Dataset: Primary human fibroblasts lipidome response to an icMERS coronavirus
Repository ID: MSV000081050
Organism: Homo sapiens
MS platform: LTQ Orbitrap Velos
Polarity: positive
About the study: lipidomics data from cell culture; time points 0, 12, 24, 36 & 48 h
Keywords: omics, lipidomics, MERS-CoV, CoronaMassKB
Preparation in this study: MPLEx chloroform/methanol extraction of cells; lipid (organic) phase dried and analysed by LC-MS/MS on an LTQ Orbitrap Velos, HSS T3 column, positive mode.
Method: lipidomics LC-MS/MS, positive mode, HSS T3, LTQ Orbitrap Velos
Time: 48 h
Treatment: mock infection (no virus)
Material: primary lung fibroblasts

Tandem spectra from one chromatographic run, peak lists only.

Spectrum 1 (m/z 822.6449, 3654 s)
184.0156:39 185.0311:3 639.6536:6 681.7196:100 763.6536:33

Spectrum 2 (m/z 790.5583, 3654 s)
125.0001:3 164.0087:3 184.0733:100 185.0768:24 186.0776:14 187.0814:2 649.5159:5

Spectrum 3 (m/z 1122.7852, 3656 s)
600.7903:5 618.7274:77 636.7639:12 780.9038:13 798.7919:4 942.9022:21 960.8452:10 1104.2313:4 1104.9469:100

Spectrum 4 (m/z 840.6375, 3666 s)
184.0385:100 185.0369:29 186.0465:10 208.0193:2 633.7784:3 655.7161:97 657.7503:3 717.7234:3 753.7552:4 763.7480:3 781.5981:28 782.7285:6 793.7734:7 822.7814:5

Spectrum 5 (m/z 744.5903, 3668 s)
184.0096:100 504.4494:7 603.6523:22 684.6528:19 685.6466:7

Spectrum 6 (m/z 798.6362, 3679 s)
184.0034:100 185.0015:17 185.9981:3 614.6282:2 657.7131:44 738.6372:14 739.6358:11 755.6758:2

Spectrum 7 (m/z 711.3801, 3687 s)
319.3355:24 336.1612:3 337.3586:100 340.0257:26 563.7084:7 564.6530:44 565.7000:14 585.5918:3 586.6147:38 587.6502:16 665.6765:3 666.5379:2 691.8586:2 693.0981:5 694.3124:71

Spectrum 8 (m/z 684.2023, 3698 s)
149.0450:34 167.0556:6 207.0325:6 221.0846:49 223.0639:8 225.0432:35 239.0952:20 266.9993:7 281.0513:18 285.0098:23 299.0619:17 341.0179:99 355.0704:77 359.0287:100 400.9849:19 418.9955:7 429.0887:46 475.0035:9

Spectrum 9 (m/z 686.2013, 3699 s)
149.0448:100 221.0844:70 225.0432:70 227.0392:23 239.0949:30 281.0513:24 285.0096:50 287.0068:28 299.0617:26 341.0175:86 342.0180:49 343.0156:91 355.0700:30 357.0674:36 359.0286:90 360.0288:52 361.0261:90 402.9828:25

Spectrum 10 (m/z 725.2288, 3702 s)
184.0922:15 186.0451:9 187.0930:4 361.3279:12 364.3319:55 365.3381:17 579.7784:8 600.6725:33 601.6572:100 608.7912:4 627.7296:11 665.7264:4 666.6666:53 681.5880:15 682.6964:8 706.6501:7 707.7592:15 708.6365:6

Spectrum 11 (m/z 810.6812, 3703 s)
124.9997:4 146.9818:25 184.0733:100 264.2683:5 605.5501:12 627.5308:17 751.5223:4

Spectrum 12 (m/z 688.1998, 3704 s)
149.0449:79 151.0415:34 221.0846:48 223.0810:39 225.0434:49 227.0396:33 287.0069:41 341.0170:34 342.0179:40 343.0155:97 344.0158:40 345.0152:35 357.0680:29 359.0306:37 360.0287:34 361.0261:100 362.0273:41 363.0242:37

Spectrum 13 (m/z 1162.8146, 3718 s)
633.8287:10 634.9009:18 658.7571:23 748.6098:10 810.7928:11 989.6904:8 997.8267:9 998.8842:56 999.9096:58 1000.9330:100 1021.3118:11 1083.3425:8 1145.1925:50

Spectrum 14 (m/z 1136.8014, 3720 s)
614.8785:2 632.7915:58 650.7552:9 794.9200:7 812.8657:3 956.9313:18 974.9221:12 1118.9802:100

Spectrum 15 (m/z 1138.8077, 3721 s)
615.9120:2 632.7406:16 633.7336:26 634.7344:31 650.7485:3 651.7538:3 652.7704:4 795.9357:3 796.9053:7 813.8990:2 814.8812:4 958.2592:3 958.9122:14 975.8015:4 976.8647:11 1120.8948:100

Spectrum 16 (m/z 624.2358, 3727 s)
147.0657:7 149.0450:38 207.0326:12 221.0846:100 222.0852:24 225.0432:58 226.0433:12 239.0952:39 240.0959:9 281.0514:25 282.0518:9 295.1033:54 296.1040:20 299.0620:23 300.0622:7 355.0704:8 369.1221:19 370.1231:11

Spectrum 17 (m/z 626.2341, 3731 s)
149.0449:51 207.0322:13 221.0845:100 222.0852:27 223.0811:41 225.0431:66 226.0432:20 227.0396:29 239.0952:37 240.0957:11 241.0917:15 281.0511:21 283.0486:16 295.1030:26 296.1031:12 297.1007:20 299.0618:18 301.0589:15

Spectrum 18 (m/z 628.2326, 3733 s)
221.0844:15 222.0604:11 223.0215:25 225.0209:8 269.2150:9 295.0969:11 296.0932:11 297.0801:27 298.0855:12 299.0660:12 341.3266:77 342.3176:16 370.1453:8 371.1436:31 372.1468:15 373.1470:19 521.1913:8 611.0969:100

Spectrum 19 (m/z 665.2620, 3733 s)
124.9994:7 137.0492:7 184.0737:32 325.4019:7 332.7380:7 352.3945:18 419.8501:7 439.2046:10 440.2074:38 441.2082:23 495.2684:14 496.2679:68 497.2724:100 522.5782:8 552.3323:14 553.3359:31 641.6426:7 656.5041:11

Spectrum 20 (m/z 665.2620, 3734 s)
184.1037:2 342.3484:6 343.4030:8 344.3291:3 551.2452:2 552.4400:9 553.4281:12 566.6295:6 607.6927:6 608.5262:31 609.4909:100 629.8210:3 630.6520:11 646.7463:26 647.7286:26 648.6626:28

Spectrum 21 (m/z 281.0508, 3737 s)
109.1358:25 151.1537:39 153.0804:23 169.0957:19 181.1951:58 182.2257:19 189.1245:26 207.1976:86 221.1916:52 222.2481:17 235.2641:82 238.0906:21 245.2964:100 253.2381:22 264.2701:82 265.0958:17 266.1627:29 267.1157:82

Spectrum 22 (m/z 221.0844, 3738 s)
73.1001:51 99.0042:7 111.0344:9 115.0880:7 117.0636:17 119.1380:8 128.9285:14 143.1125:8 162.0780:6 165.0901:16 175.1995:21 179.1093:32 192.1008:6 193.1311:13 203.1904:100 205.0383:13 207.0565:11 209.1628:7

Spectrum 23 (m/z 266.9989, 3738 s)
223.9782:23 224.9788:100

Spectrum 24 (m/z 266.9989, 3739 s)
111.1308:7 112.1018:6 123.1611:16 135.1551:7 165.2014:8 169.1077:38 175.1300:14 179.1990:7 180.2030:10 182.2081:7 195.2185:7 209.2026:11 221.1685:24 231.2578:19 237.7339:14 248.2893:30 249.1954:100 250.1917:28

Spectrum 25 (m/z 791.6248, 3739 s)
124.9997:8 184.0734:100 185.0769:29 186.0776:18

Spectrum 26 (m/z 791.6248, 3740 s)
184.0271:100 184.9968:33 186.0518:17 747.7354:4 748.6569:4

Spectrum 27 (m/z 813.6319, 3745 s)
184.0477:100 185.0053:9 628.6761:4 629.7034:8 630.7103:2 651.8913:8 672.7286:5 752.6920:8 753.6948:49 754.6851:16 794.8735:4 795.9300:6

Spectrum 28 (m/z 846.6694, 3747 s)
183.9687:19 464.5059:3 490.4943:4 659.7880:3 660.6644:2 661.6902:100 663.6318:3 684.7861:4 705.6889:10 723.6202:6 786.8775:9 787.7168:50 788.6913:23 803.6346:14 810.6714:2 828.4822:3

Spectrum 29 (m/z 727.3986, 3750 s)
277.3133:3 332.6715:3 333.4146:21 340.0862:16 340.9934:12 342.0928:22 351.3991:100 708.0742:6 709.2424:18 710.3992:87

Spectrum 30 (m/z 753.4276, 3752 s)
361.2758:12 362.3102:8 364.3143:5 392.3146:40 393.3547:30 414.3427:13 459.2794:4 606.6909:6 612.6849:7 627.6878:6 628.6276:64 629.6585:33 693.5585:7 694.5499:10 709.6226:100 710.6336:52 734.6874:10 735.7387:15

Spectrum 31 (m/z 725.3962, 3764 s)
333.3107:25 339.9688:27 351.3636:100 707.1768:5 708.3491:48

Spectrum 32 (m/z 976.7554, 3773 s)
304.1760:2 589.7534:2 632.8973:8 633.7352:21 634.7479:47 651.8185:5 652.8341:14 692.3696:4 794.8120:3 795.8183:3 796.9523:5 814.8980:3 836.6426:2 883.1597:2 916.7582:3 919.0836:4 958.8820:100

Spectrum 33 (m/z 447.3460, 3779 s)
85.0288:22 99.0365:19 141.0227:79 148.9257:7 288.3622:11 289.1334:100 307.1715:40 429.3838:5 431.2047:5

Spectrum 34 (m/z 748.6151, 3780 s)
183.9805:100 184.9906:21 185.9654:7 364.3217:5 385.2737:2 606.7103:2 607.6489:26 624.7690:5 730.7100:2

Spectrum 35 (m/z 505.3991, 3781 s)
123.1022:7 151.1908:8 193.2028:9 205.1714:9 221.2278:6 223.0131:9 282.2419:11 283.3058:15 407.4979:5 421.4503:6 445.4672:9 446.3608:13 447.4641:31 455.6729:12 486.4800:9 487.5365:100 488.5336:24 496.6620:15

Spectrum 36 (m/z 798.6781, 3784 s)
184.0128:100 185.0029:13 186.0848:4 504.5374:4 591.7745:2 613.6787:3 615.7611:4 618.7529:6 656.7654:5 657.7249:71 738.6017:11 739.6418:29 754.7143:6 755.6404:12 780.7676:25

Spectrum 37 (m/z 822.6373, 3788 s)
184.0110:100 184.8332:2 639.8095:5 681.7419:17 762.7571:24 763.7587:55 779.6964:26

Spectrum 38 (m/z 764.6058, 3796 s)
124.9998:4 184.0733:100 185.0768:23 186.0775:10 294.3152:16

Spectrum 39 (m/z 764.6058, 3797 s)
184.0088:100 185.0223:32 186.0212:13 294.3421:9 378.2791:3 579.5920:8 623.5560:5 639.8897:3 640.7299:7 746.8180:3

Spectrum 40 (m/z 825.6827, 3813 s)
184.0086:16 685.7374:100 767.6537:16 808.7244:3

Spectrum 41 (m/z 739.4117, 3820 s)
340.0228:25 347.4316:32 364.2930:3 365.4092:100 608.7869:3 615.6935:3 680.7297:2 721.0052:5 722.2740:60

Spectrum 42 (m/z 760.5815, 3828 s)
184.0128:100 281.0525:31 282.0476:13 283.0571:18 299.0142:10 300.0178:4 301.0524:6 341.0500:4 343.0662:4 355.1031:5 357.1009:5 429.1746:12 430.1357:9 431.1458:22 503.1858:18 504.2048:17 505.1717:47 743.1521:4

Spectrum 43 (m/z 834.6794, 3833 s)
146.9820:1 184.0737:1 652.6015:13 776.5946:4 834.6807:100

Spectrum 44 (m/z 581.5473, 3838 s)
123.0354:2 151.1247:2 239.2315:14 240.2276:7 257.2868:4 267.2680:9 269.3161:2 313.3003:69 339.3286:2 562.9620:6 563.6704:100 564.4257:3

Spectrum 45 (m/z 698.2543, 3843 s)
147.0656:9 149.0449:53 167.0555:9 207.0324:13 209.0117:5 221.0844:100 225.0430:71 227.0222:2 239.0950:39 281.0511:39 295.1031:35 299.0617:34 313.1136:4 341.0174:2 355.0702:10 369.1218:15

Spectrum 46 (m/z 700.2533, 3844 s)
147.0655:12 149.0447:63 207.0323:13 221.0842:100 222.0849:26 223.0807:30 225.0428:74 226.0430:18 227.0389:23 239.0948:42 241.0915:14 281.0511:29 282.0512:14 283.0481:18 295.1028:29 297.1002:17 299.0616:27 301.0587:17

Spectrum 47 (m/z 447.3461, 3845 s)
85.0427:22 99.0544:16 141.0210:74 148.9392:6 289.1032:100 307.1696:33 429.5080:3 431.2097:3

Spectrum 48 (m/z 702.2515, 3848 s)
149.0448:83 151.0415:29 221.0843:100 222.0847:45 223.0808:81 224.0822:16 225.0431:70 226.0435:33 227.0393:58 239.0949:36 241.0923:30 281.0504:23 282.0517:17 283.0481:40 297.1004:33 299.0616:20 300.0606:20 301.0587:36

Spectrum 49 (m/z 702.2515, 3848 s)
221.0590:48 222.0779:29 223.0430:55 224.0526:14 225.0369:16 295.1003:40 296.1201:37 297.1050:70 298.0899:28 299.1106:21 369.1855:26 370.1971:36 371.1572:90 372.1441:45 373.1366:38 445.1792:18 684.3799:53 685.2829:100

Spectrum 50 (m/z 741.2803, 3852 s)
418.0396:20 439.4775:16 453.4407:13 495.5136:18 600.6312:30 609.7988:25 616.6971:18 666.8643:12 680.8591:17 681.7151:100 682.5761:47 683.7582:21 698.8997:20 722.9176:27 723.8022:19 724.8665:17 732.6438:24 733.4083:17

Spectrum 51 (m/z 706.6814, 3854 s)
184.0734:100 264.2683:4 327.0778:10 328.0808:5 453.2189:20 454.2223:25 579.3596:13 580.3630:42

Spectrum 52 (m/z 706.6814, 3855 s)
184.0613:19 453.3699:6 454.3317:6 579.5428:53 580.5214:100 581.5325:2 630.7315:13 648.7355:22 689.0098:5

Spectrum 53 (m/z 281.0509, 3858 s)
123.1431:8 132.8316:4 141.1535:4 149.1041:4 151.0757:9 167.0659:11 174.2221:4 195.1613:4 207.2472:9 217.2700:4 221.1631:12 239.2600:9 249.1240:4 253.2161:4 263.2635:100 264.3122:21 265.0909:4 267.0086:5

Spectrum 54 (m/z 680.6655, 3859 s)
116.1425:37 161.9388:47 336.0050:35 381.3026:43 383.3173:100 394.1179:43 407.3148:83 418.5011:45 467.0443:38 575.5012:93 652.9609:46 662.6729:72

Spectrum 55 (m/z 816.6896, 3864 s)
98.9839:3 124.9998:10 184.0734:100 185.0769:26 186.0777:14

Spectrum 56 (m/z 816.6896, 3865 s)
183.9869:100 184.9893:31 185.9767:19 631.7318:8 653.7826:2 654.8363:7 675.7207:7 757.6252:10 798.7888:24

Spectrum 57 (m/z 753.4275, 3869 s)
340.0152:22 361.3884:35 379.3600:100 392.3157:4 393.3458:3 628.6406:6 697.6312:2 734.5823:3 735.7406:11 736.4830:25

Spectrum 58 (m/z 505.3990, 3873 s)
123.1235:7 137.0418:4 151.0515:8 213.1024:4 239.1143:4 281.3371:5 283.2087:8 320.1964:4 351.3530:5 393.4424:6 429.1942:4 445.4052:6 447.3474:11 449.4198:4 459.7739:11 487.5193:100 488.4031:12 496.8733:11

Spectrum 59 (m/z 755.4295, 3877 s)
179.1909:3 340.1346:12 341.0846:10 342.0870:12 379.4274:100 380.4236:51 381.4436:65 695.5281:4 696.6201:3 736.4891:5 737.8304:33 738.5186:53

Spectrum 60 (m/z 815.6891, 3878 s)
183.9749:100 184.9625:19 185.9630:6 674.6891:2 797.7363:21
